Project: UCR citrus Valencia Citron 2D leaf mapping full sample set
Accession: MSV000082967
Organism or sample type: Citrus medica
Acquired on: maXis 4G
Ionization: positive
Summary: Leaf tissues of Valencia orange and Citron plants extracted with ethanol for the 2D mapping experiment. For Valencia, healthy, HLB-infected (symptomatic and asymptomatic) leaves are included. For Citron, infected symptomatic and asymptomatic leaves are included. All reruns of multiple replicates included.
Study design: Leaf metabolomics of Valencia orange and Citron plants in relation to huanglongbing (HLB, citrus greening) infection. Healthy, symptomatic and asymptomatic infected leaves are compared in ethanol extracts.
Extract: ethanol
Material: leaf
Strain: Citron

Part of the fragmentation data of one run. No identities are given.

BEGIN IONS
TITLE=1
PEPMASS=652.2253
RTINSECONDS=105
121.0264 116
161.0600 136
164.0622 151
205.0490 116
229.0443 197
264.0886 262
274.1002 121
287.0985 121
288.0915 192
332.0877 126
337.1001 126
340.1388 116
348.1108 227
365.1217 172
384.1338 197
400.1434 328
407.1485 126
413.0414 197
424.1756 177
426.0675 111
483.1135 116
502.1569 313
504.1733 126
520.1784 217
537.1293 121
635.2066 156
650.1297 131
652.2267 999
END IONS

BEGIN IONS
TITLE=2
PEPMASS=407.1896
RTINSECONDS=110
85.0624 85
127.0283 110
177.0466 57
179.0497 107
181.0465 91
199.0402 95
201.0785 69
223.0855 82
233.0154 35
259.1128 50
265.0910 69
290.1273 69
298.0837 91
307.0851 57
310.0164 91
311.0440 85
322.1716 101
325.0610 85
325.6618 69
331.0223 63
345.0632 57
345.1569 50
349.1637 60
350.1884 91
370.1537 72
407.1858 999
END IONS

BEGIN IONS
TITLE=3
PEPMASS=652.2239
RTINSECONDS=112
193.0093 110
204.0584 136
205.0264 114
215.0713 128
219.0612 123
221.0817 242
222.0788 136
238.1147 172
262.0672 136
264.0853 414
269.0871 167
271.0649 242
304.0999 128
318.1101 119
341.1378 114
349.0854 163
352.1302 172
353.1112 123
365.1065 154
401.1473 114
428.0451 123
449.1269 185
467.1391 123
484.1594 343
484.2056 194
502.1700 599
516.1295 123
652.2244 999
END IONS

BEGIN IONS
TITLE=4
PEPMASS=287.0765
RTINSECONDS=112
96.0605 127
113.0567 100
123.0798 118
124.9890 118
132.1021 104
145.0842 100
146.1241 114
147.0391 145
152.0428 109
157.0584 100
161.0146 164
161.0434 150
177.0038 104
183.0775 114
191.0182 150
197.0827 236
199.0157 141
214.0359 104
215.0364 127
219.0195 104
228.0742 132
232.9956 127
237.0259 145
247.9643 114
252.9862 195
266.0954 136
267.1227 109
287.0722 999
END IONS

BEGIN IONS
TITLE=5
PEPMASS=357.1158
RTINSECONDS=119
103.0736 54
109.0989 71
117.0740 54
127.0339 57
133.1015 68
137.0591 71
145.1217 65
147.0426 684
148.0476 141
177.0023 76
180.0784 60
202.0481 54
215.0153 68
226.1216 92
231.0294 52
263.0935 76
266.0790 62
271.0915 65
277.0303 84
277.7764 49
289.0420 117
303.1502 73
306.1114 76
313.0993 87
313.1414 81
327.1234 60
341.2166 57
357.1146 999
END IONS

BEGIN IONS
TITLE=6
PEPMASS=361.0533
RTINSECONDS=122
119.0487 130
121.0995 100
136.0770 96
147.0428 318
147.1053 88
149.0502 88
158.9984 65
163.0752 77
167.0718 92
169.0245 272
170.0125 84
172.0736 61
174.9926 80
197.0102 287
215.0166 999
221.1183 100
239.1333 96
241.0841 57
251.1067 80
260.9667 103
359.1359 61
361.0567 953
END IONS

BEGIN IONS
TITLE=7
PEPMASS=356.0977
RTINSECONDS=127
119.0501 181
127.0358 62
147.0421 999
148.0474 167
149.0513 64
190.9931 57
193.0002 105
203.0569 69
239.0207 107
248.9899 67
266.9910 100
299.0102 52
314.1345 55
323.1184 43
324.1266 45
327.8599 67
END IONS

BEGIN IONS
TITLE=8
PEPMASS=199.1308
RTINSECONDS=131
107.0836 94
116.9790 127
145.0170 108
151.1193 89
176.9800 113
177.0253 127
180.1102 94
181.1423 113
183.1418 136
195.0511 103
199.1319 999
END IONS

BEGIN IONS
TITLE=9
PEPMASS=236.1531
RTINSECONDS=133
117.0305 52
129.0567 72
133.0264 42
135.0487 44
145.0792 77
164.0946 105
164.1245 60
168.0511 60
172.0979 77
173.0999 999
182.1044 167
219.0869 195
END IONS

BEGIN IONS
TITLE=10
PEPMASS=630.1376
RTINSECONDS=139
103.0440 376
170.0770 376
211.1348 467
217.0962 363
219.0213 337
221.0234 350
239.0284 493
241.0811 389
257.0037 324
275.0515 350
286.1801 285
303.0440 726
305.0589 298
317.0457 467
324.0248 272
326.0282 441
331.1038 999
332.9097 389
334.0246 389
334.0621 688
335.0677 480
359.0082 506
378.0226 285
395.0304 804
557.5872 285
561.2279 415
628.3908 285
630.1382 765
END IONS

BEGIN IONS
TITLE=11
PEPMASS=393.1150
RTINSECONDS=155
150.0496 53
199.0343 60
208.1265 82
211.1339 70
215.1486 60
247.0040 41
271.0962 62
287.0544 38
303.0510 89
307.1020 60
323.1331 48
326.0619 130
346.3975 38
349.1288 79
350.1175 41
391.1309 31
391.1992 41
393.1167 999
END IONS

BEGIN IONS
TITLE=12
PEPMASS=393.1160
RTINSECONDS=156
97.0284 38
103.0373 58
147.0470 64
192.0552 58
199.0290 53
215.0742 55
265.9597 76
266.1353 76
291.0620 73
307.1113 38
317.1267 67
349.1255 137
349.1575 50
350.1326 44
361.0197 88
364.2826 58
364.7631 47
380.0312 73
391.0914 41
391.1315 129
391.1563 79
393.1161 999
END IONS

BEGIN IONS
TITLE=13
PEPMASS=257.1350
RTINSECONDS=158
135.0423 71
149.0973 59
156.9723 53
168.9725 56
173.0144 68
177.0061 62
196.1022 50
207.1361 59
213.0546 91
243.0849 59
255.1266 73
257.1357 999
END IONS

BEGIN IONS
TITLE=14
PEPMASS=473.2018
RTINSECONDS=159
109.0282 186
109.0639 81
115.0439 112
123.0797 78
127.0362 130
134.0486 81
135.0439 71
138.0279 74
141.1328 71
149.0974 62
163.0390 999
165.0445 87
165.1306 180
179.1445 192
198.0652 93
207.1336 168
218.0210 93
223.1342 112
225.1535 102
265.1310 68
271.0549 105
300.1670 68
393.0771 81
407.1750 71
411.0925 518
412.0971 245
443.1346 65
471.2047 65
END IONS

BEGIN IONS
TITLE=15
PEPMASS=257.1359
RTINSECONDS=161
121.1014 109
123.0809 74
172.0222 117
177.0090 89
181.1149 89
182.9839 62
200.9892 109
213.0748 136
221.1503 74
233.0114 70
239.1510 105
255.1561 43
257.1339 999
END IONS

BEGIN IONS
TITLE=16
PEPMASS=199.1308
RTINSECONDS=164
89.9377 27
123.0816 105
141.0907 57
146.9861 51
152.0239 49
157.9696 31
158.9622 33
170.0178 60
172.9857 55
181.0938 55
193.0459 45
195.0261 55
199.1302 999
END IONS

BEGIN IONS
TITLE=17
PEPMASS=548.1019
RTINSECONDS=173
91.0538 183
119.0498 325
120.0511 81
125.0617 70
147.0412 999
148.0479 256
164.9828 125
174.9907 67
190.0132 78
193.0039 177
200.9995 70
207.0266 154
219.0106 139
233.1117 87
244.9937 64
281.0266 107
285.0256 70
287.0387 113
303.0350 136
304.0421 84
319.0634 64
337.0672 139
340.0490 73
347.0358 81
371.0130 93
375.0124 116
380.0665 78
427.0461 122
END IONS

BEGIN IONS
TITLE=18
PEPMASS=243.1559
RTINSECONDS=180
131.0315 52
209.1528 80
221.1188 52
229.1372 59
241.1030 55
243.1548 999
END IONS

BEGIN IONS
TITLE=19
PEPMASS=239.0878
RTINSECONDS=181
100.9856 150
145.1335 344
161.0871 105
192.0351 72
196.9842 150
221.1473 89
222.1598 111
239.0862 999
END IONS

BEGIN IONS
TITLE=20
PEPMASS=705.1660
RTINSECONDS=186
119.0498 126
143.0342 62
147.0443 999
148.0471 57
165.0521 78
174.0782 45
300.0987 78
324.1160 42
335.0711 73
336.1250 42
341.1882 48
362.1305 45
367.2491 50
391.1788 47
END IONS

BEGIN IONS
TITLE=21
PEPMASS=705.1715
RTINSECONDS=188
101.0246 48
107.0461 100
119.0481 50
119.0625 46
121.0264 67
147.0100 54
147.0442 999
148.0436 142
157.0094 46
167.0901 48
177.0655 46
183.0045 69
189.0381 134
194.0721 48
207.0193 77
213.0965 121
231.0902 52
265.0009 92
326.9679 65
351.1746 100
375.0359 123
375.0734 181
405.0786 50
453.1253 54
517.9630 52
548.2477 56
621.2696 48
626.1229 52
END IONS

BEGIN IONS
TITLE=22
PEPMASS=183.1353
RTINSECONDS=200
93.0698 75
105.0450 138
118.9687 78
130.9670 63
134.9763 45
141.9574 165
143.1219 45
159.9680 307
161.0467 60
171.0344 78
177.0565 48
179.0647 57
179.9557 63
183.1353 999
END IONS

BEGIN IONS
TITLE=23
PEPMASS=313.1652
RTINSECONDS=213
91.0539 44
143.1066 101
149.0731 79
184.8822 73
194.0231 79
255.1631 54
267.0965 92
313.1618 999
END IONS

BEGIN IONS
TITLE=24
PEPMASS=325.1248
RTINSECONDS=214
95.0845 62
143.0035 48
197.1158 78
201.0068 64
205.0427 48
206.0809 62
222.9949 78
230.1283 86
237.9795 40
239.0857 54
265.2249 38
291.1394 54
292.1501 89
308.1663 46
315.1525 110
316.1353 62
323.1165 67
323.1532 38
325.1282 999
END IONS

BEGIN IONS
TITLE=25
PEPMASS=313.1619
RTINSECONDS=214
115.0712 80
127.0744 102
140.9848 77
179.1423 54
212.1567 38
222.0413 61
227.0569 54
247.0908 112
266.9855 83
296.1144 54
313.1611 999
END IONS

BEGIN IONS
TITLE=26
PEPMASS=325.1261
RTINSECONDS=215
124.1350 126
170.9943 87
171.1128 75
173.0495 71
181.0816 91
186.0654 99
208.1263 130
217.0373 63
219.0197 75
225.1067 115
235.1116 75
244.9961 43
253.1019 115
254.2712 154
260.0969 107
267.3096 71
275.1310 51
292.1388 63
300.9113 79
306.1411 103
308.9489 83
321.1620 126
323.1291 95
323.2253 71
325.1266 999
END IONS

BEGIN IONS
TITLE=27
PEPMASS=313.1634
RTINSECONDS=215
105.0460 103
181.0782 37
193.0144 60
228.0561 83
264.9984 67
273.1309 37
285.1244 50
295.0239 77
302.7841 53
311.1762 63
313.1610 999
END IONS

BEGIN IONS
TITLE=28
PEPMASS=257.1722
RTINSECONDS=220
127.0425 89
127.1091 119
171.1290 148
173.9911 143
193.0006 104
200.1057 84
216.9891 134
219.1406 74
223.1762 129
240.1448 54
257.1731 999
END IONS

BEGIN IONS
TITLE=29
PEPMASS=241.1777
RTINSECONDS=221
81.0324 84
84.0793 72
121.0698 94
139.0257 57
147.0408 94
149.1212 62
153.0979 67
153.9438 57
156.9760 77
172.0587 96
173.1270 77
177.0132 77
183.0020 72
183.1355 52
186.1041 84
187.1171 57
195.1175 64
195.2443 82
198.0348 57
203.0283 69
215.0687 69
222.1162 106
223.1346 84
228.9929 54
230.1066 96
231.0883 54
232.0397 54
241.1779 999
END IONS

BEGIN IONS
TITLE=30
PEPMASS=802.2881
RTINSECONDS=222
130.0687 130
168.0959 97
174.1006 97
211.0238 108
227.0510 155
238.0525 119
298.0847 137
319.0522 119
359.3892 105
366.0791 123
379.0556 130
448.2015 97
448.3149 97
455.1628 119
463.3686 123
549.2151 101
567.8015 126
586.2710 151
692.5127 97
699.2678 105
700.2579 126
756.2947 105
758.2899 105
759.2933 148
786.2282 133
799.4564 999
800.4498 119
802.2854 256
END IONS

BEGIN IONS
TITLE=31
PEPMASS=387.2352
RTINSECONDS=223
95.0843 36
165.1087 26
211.9363 29
217.1564 21
218.9442 42
247.2039 31
253.0817 40
261.0670 33
320.1408 29
327.1386 43
327.2233 43
333.9693 20
372.1872 17
385.1897 29
387.2335 999
END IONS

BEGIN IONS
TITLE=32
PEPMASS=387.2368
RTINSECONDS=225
118.0668 31
121.0911 38
211.0693 30
221.1210 18
291.1366 34
292.0666 37
293.1379 31
313.1841 19
322.8931 29
382.7823 13
382.9300 29
385.2122 49
385.3404 26
387.2372 999
END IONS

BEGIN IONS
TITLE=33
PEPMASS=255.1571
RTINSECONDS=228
195.0683 64
197.1465 50
237.1941 48
242.0573 32
255.1578 999
END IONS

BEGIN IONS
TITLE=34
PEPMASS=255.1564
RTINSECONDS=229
141.1025 130
149.1379 106
172.9504 116
175.0790 166
179.1040 83
239.1471 102
239.1750 69
243.1707 116
255.1583 999
END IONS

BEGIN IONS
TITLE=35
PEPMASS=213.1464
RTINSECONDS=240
95.0867 46
100.0749 35
108.0305 33
109.1028 35
111.0772 52
127.0745 37
135.0358 24
135.1166 199
136.1205 40
142.9545 32
189.0481 37
194.1572 54
195.1244 29
213.1455 999
END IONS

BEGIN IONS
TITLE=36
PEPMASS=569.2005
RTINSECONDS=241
79.0510 100
131.0524 79
135.1174 59
152.0576 90
167.0708 158
179.0612 62
234.0341 100
238.0147 62
242.1216 86
257.1554 86
261.1436 76
263.0368 90
279.0422 90
287.1139 121
300.1662 90
335.0654 65
356.1203 83
378.1494 83
392.1557 45
433.9420 62
442.1890 86
445.1979 62
484.0539 41
490.0974 72
509.1660 69
548.9908 59
566.3843 90
569.2042 999
END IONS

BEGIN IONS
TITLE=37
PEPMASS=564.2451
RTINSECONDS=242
95.0829 131
189.0642 219
191.0270 149
215.1790 140
227.0686 131
237.1254 171
241.1222 136
242.0948 131
247.1515 193
248.1049 202
270.1227 140
276.1271 136
285.1651 241
289.1600 202
304.1521 131
306.2034 127
308.1822 149
338.1906 193
346.0837 131
377.1871 153
409.1648 202
427.1764 342
429.2200 136
441.1881 175
445.1847 149
505.2136 228
547.2182 180
564.2508 999
END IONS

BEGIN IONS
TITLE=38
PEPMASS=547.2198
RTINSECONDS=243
183.1177 188
209.1295 207
213.0901 194
251.1440 191
275.1016 188
275.1384 233
303.1350 210
363.1568 388
381.1750 230
387.1627 210
391.1480 307
405.1694 375
409.1689 294
415.1532 188
423.1781 520
427.1717 265
428.1784 188
433.1697 446
441.1923 378
445.1886 278
451.1769 333
452.1779 220
459.2027 207
469.2004 369
470.1926 249
487.1969 346
487.2239 252
547.2211 999
END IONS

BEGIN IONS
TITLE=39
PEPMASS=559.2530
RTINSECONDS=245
117.0706 62
143.0939 65
147.0432 68
189.0678 124
199.1147 76
203.1117 71
205.0030 79
225.1251 71
227.1202 85
243.0999 76
244.0889 79
259.1704 73
293.2135 76
297.1055 71
301.1147 71
317.1469 71
339.1571 79
369.1213 71
386.0316 87
386.1490 65
409.1605 71
424.0664 73
463.9984 127
503.2171 87
507.7507 65
529.6010 65
532.9849 87
559.2574 999
END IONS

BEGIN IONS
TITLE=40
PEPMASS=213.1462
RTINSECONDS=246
113.0911 85
135.1151 316
136.1300 98
143.9949 73
149.9397 73
173.0834 73
191.9690 82
195.1237 51
196.1226 63
213.1447 999
END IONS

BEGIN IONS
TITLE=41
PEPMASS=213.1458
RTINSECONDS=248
121.0995 43
135.1174 137
161.1378 97
167.0141 107
169.9684 90
190.0034 127
197.1490 43
213.1464 999
END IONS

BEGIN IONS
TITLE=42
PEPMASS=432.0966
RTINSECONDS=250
207.0647 662
208.0681 59
229.0475 999
230.0504 93
244.0512 56
247.0576 174
253.0559 133
338.0729 371
END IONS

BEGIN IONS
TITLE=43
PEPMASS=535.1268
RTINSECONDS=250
149.0710 50
161.0996 88
168.0283 55
173.0000 54
178.0616 220
206.0571 325
207.0672 166
214.0418 75
226.0325 59
231.0372 48
232.0507 65
235.0457 157
244.0506 566
244.2635 82
244.3081 52
248.8304 71
251.7277 52
253.0213 48
253.0560 999
254.0512 174
271.0712 50
329.0689 96
330.0886 88
338.0735 982
339.0714 205
347.0788 101
432.1001 247
533.3360 54
END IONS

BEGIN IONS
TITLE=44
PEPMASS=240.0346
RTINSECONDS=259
99.0431 432
107.0867 486
147.0430 729
163.0712 621
167.1075 567
185.0384 486
202.9960 567
203.0766 540
209.0632 999
221.1484 486
226.9459 837
END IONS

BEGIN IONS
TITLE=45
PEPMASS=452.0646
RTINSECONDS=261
173.0221 63
202.0278 206
216.0379 56
217.0491 999
218.0515 146
237.1471 62
239.0299 888
239.1587 45
240.0301 59
254.0333 42
257.0374 160
263.0373 94
353.0455 135
END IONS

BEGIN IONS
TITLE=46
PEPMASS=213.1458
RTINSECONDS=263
84.9610 164
87.0766 110
106.0359 110
109.1010 105
114.0909 114
125.9907 89
135.1102 84
136.1183 118
161.0320 97
163.0657 118
164.0239 169
169.9904 51
172.0695 114
174.0258 89
183.0364 67
190.0221 89
190.0926 114
191.9627 97
195.1056 93
200.1244 67
207.0683 63
207.1051 93
213.1432 999
END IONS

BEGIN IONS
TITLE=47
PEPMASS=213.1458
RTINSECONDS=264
80.9351 93
90.9447 111
94.0715 75
125.9847 98
131.0067 80
132.0046 93
147.0492 58
148.0428 138
155.1069 115
156.1353 71
157.0841 102
161.9220 102
166.0177 164
167.0282 102
168.0908 120
172.0612 111
178.0298 62
183.0522 53
186.0209 133
189.1080 84
192.9991 67
195.1401 71
201.1303 111
201.1613 71
201.9904 49
202.0990 93
203.1814 133
213.1469 999
END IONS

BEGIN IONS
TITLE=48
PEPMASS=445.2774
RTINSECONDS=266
147.0609 78
167.1033 108
180.0599 52
205.0783 95
211.0242 78
214.9905 87
229.0532 156
238.1045 69
273.9857 87
279.0502 78
288.0265 99
297.0634 112
301.1031 95
318.9654 56
359.1959 87
361.1714 130
389.0004 61
410.0009 56
429.4339 61
443.3283 56
445.2817 999
END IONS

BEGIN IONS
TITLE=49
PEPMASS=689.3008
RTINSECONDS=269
84.0401 82
127.0437 100
150.1007 187
171.0430 123
209.1814 146
242.9784 146
322.1177 82
330.0576 82
350.0929 87
367.1833 55
395.2334 119
419.2650 123
453.9604 55
463.2439 78
505.4826 141
511.2877 82
518.0208 73
547.1279 73
569.2258 59
585.1795 78
600.0757 91
610.1036 91
610.7206 82
662.2053 55
689.2924 999
END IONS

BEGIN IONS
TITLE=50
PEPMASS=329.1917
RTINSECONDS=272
130.9545 145
137.0296 134
149.0649 126
163.0731 69
167.0521 69
181.1147 46
195.1342 80
213.0772 149
229.1398 100
256.9263 54
258.9442 69
275.0688 107
285.9897 65
299.0781 80
327.1745 46
329.1934 999
END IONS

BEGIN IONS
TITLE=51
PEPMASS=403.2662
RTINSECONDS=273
97.0282 68
177.0573 74
193.1210 64
223.0939 110
225.0579 77
225.9709 81
228.0816 52
245.0108 77
259.0781 39
301.0175 39
301.1325 74
317.0762 71
319.1268 77
341.0305 74
344.1072 55
400.9264 45
401.1131 100
401.2534 132
403.2713 999
END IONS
